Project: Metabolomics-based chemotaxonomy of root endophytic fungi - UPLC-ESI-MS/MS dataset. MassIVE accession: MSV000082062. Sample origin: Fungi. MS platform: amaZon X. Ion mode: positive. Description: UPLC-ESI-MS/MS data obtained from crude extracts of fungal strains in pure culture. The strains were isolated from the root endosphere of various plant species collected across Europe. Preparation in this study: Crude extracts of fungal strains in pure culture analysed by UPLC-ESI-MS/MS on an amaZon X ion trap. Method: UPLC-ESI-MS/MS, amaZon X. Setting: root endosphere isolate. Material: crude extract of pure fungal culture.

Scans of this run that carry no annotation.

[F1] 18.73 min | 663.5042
336.150   0.113 / 490.295   0.033 / 495.199   0.210 / 496.166   0.172 / 497.085   0.045 / 541.616   0.040 / 549.239   0.141 / 551.238   0.826 / 552.148   0.232 / 553.411   0.039 / 569.910   0.032 / 589.272   0.032 / 591.150   0.037 / 601.255   0.035 / 603.444   0.029 / 607.258   1.000 / 607.947   0.074 / 608.327   0.283 / 609.287   0.035 / 616.461   0.053 / 621.553   0.032 / 627.162   0.036 / 628.420   0.031 / 642.369   0.032 / 647.338   0.082 / 648.333   0.090 / 649.791   0.047 / 660.111   0.042

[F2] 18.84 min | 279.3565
121.087   0.178 / 125.008   0.185 / 131.053   0.139 / 135.074   0.276 / 136.959   0.114 / 147.060   0.161 / 149.009   0.247 / 167.083   0.131 / 168.184   0.082 / 176.053   0.092 / 179.105   0.120 / 180.005   1.000 / 181.050   0.243 / 187.036   0.149 / 191.007   0.135 / 195.167   0.110 / 204.790   0.128 / 208.090   0.448 / 209.178   0.095 / 230.083   0.086 / 238.847   0.097 / 245.049   0.119 / 247.112   0.085 / 252.001   0.186 / 260.741   0.087 / 260.998   0.101 / 263.968   0.089 / 277.091   0.092

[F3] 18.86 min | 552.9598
336.738   0.108 / 361.840   1.000 / 362.838   0.227 / 453.166   0.523 / 455.212   0.658 / 488.822   0.108 / 489.588   0.154 / 491.164   0.211 / 491.751   0.253 / 492.048   0.197 / 492.501   0.408 / 493.121   0.195 / 493.544   0.151 / 494.037   0.349 / 496.060   0.132 / 496.607   0.173 / 497.193   0.114 / 498.476   0.120 / 499.988   0.236 / 501.463   0.128 / 505.124   0.136 / 509.095   0.127 / 522.709   0.163 / 523.181   0.199 / 523.690   0.263 / 524.251   0.165 / 525.145   0.142 / 540.553   0.170

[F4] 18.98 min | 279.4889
106.956   0.110 / 109.117   0.110 / 116.075   0.130 / 120.045   0.080 / 121.052   0.123 / 134.995   0.217 / 137.081   0.150 / 138.991   0.131 / 149.055   0.320 / 153.106   0.196 / 154.041   0.088 / 157.145   0.177 / 159.064   0.240 / 166.969   0.194 / 177.060   0.085 / 180.076   1.000 / 181.025   0.105 / 182.060   0.251 / 191.040   0.108 / 208.074   0.980 / 209.017   0.228 / 224.022   0.103 / 245.233   0.106 / 245.928   0.079 / 247.072   0.198 / 249.074   0.094 / 249.922   0.083 / 263.116   0.099

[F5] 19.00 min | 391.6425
120.958   0.127 / 148.988   1.000 / 149.993   0.066 / 166.962   0.137 / 247.084   0.043 / 260.027   0.050 / 266.154   0.055 / 267.113   0.131 / 268.152   0.256 / 273.116   0.047 / 278.714   0.113 / 279.073   0.319 / 282.986   0.043 / 290.911   0.140 / 311.155   0.044 / 322.291   0.060 / 332.129   0.065 / 335.123   0.062 / 346.937   0.069 / 347.910   0.050 / 350.049   0.058 / 370.105   0.079 / 371.914   0.061 / 375.119   0.047 / 375.320   0.054 / 388.043   0.047 / 388.955   0.097 / 389.361   0.065

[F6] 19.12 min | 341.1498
109.091   0.302 / 111.022   0.189 / 116.897   0.153 / 121.116   0.189 / 123.115   0.202 / 139.115   0.166 / 157.032   0.248 / 160.803   0.125 / 171.053   0.182 / 236.990   0.128 / 249.129   0.145 / 249.990   0.143 / 253.022   0.113 / 255.084   0.319 / 257.053   0.182 / 266.178   0.122 / 277.051   0.408 / 277.312   0.191 / 278.178   0.181 / 285.022   0.149 / 294.803   0.186 / 295.816   0.253 / 306.053   0.127 / 322.183   1.000 / 323.210   0.230 / 324.214   0.236 / 326.053   0.127 / 327.272   0.133

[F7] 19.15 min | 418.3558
121.039   0.439 / 146.951   0.078 / 147.114   0.060 / 152.080   0.146 / 164.005   0.057 / 165.037   0.053 / 168.053   0.045 / 182.046   0.435 / 183.007   0.080 / 237.085   0.033 / 262.960   0.039 / 275.190   0.047 / 279.867   0.061 / 293.023   0.045 / 303.334   0.058 / 343.022   0.037 / 348.178   0.050 / 359.866   0.056 / 374.333   0.085 / 385.241   0.086 / 386.991   0.056 / 400.231   1.000 / 401.237   0.349 / 402.212   0.387 / 409.871   0.073 / 415.022   0.047 / 416.117   0.051 / 416.341   0.030

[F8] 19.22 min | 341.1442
109.130   0.333 / 123.025   0.587 / 124.147   0.223 / 127.061   0.306 / 137.128   0.745 / 148.116   0.306 / 162.960   0.347 / 166.085   0.220 / 187.048   0.308 / 194.147   0.230 / 247.188   0.437 / 250.082   0.428 / 252.992   0.631 / 263.147   0.310 / 265.176   0.979 / 266.712   0.343 / 267.303   0.184 / 277.068   0.686 / 278.085   0.191 / 283.208   0.257 / 285.290   0.798 / 286.240   0.282 / 295.114   0.355 / 306.055   0.417 / 309.678   0.283 / 321.110   0.587 / 322.080   1.000 / 323.178   0.247

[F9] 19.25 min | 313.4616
103.116   0.225 / 109.088   0.171 / 122.897   0.240 / 123.101   0.147 / 151.147   0.130 / 154.053   0.268 / 159.115   0.083 / 172.897   0.301 / 175.178   0.096 / 187.050   0.143 / 221.834   0.190 / 228.991   0.365 / 236.052   0.085 / 238.960   0.206 / 239.154   0.156 / 255.054   0.096 / 257.213   1.000 / 266.866   0.100 / 275.295   0.164 / 279.834   0.283 / 283.960   0.203 / 288.849   0.201 / 292.116   0.265 / 294.156   0.086 / 296.191   0.467 / 304.897   0.546 / 307.904   0.186 / 310.866   0.130

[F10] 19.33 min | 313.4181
109.030   0.417 / 130.990   0.161 / 136.085   0.166 / 137.053   0.143 / 151.085   0.210 / 155.988   0.089 / 164.178   0.129 / 173.054   0.422 / 178.116   0.261 / 179.928   0.191 / 212.083   0.697 / 220.177   0.147 / 230.022   0.631 / 239.147   0.290 / 252.115   0.184 / 254.110   0.432 / 257.236   0.723 / 258.084   0.537 / 266.990   0.251 / 267.252   0.127 / 267.927   0.155 / 278.959   0.133 / 293.772   0.416 / 294.205   0.271 / 295.803   0.230 / 297.198   1.000 / 297.803   0.300 / 306.799   0.111

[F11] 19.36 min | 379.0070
109.031   0.216 / 133.173   0.215 / 157.001   0.230 / 159.061   0.678 / 169.116   0.276 / 183.073   0.353 / 185.023   0.233 / 186.990   0.241 / 197.094   0.277 / 213.126   0.444 / 225.087   0.649 / 238.994   0.548 / 239.239   0.273 / 252.136   0.284 / 253.202   0.999 / 254.061   0.370 / 267.186   0.344 / 278.902   0.357 / 295.192   0.511 / 297.241   0.238 / 309.229   1.000 / 323.325   0.304 / 332.968   0.361 / 357.112   0.298 / 357.726   0.283 / 359.086   0.367 / 361.147   0.223 / 361.802   0.439
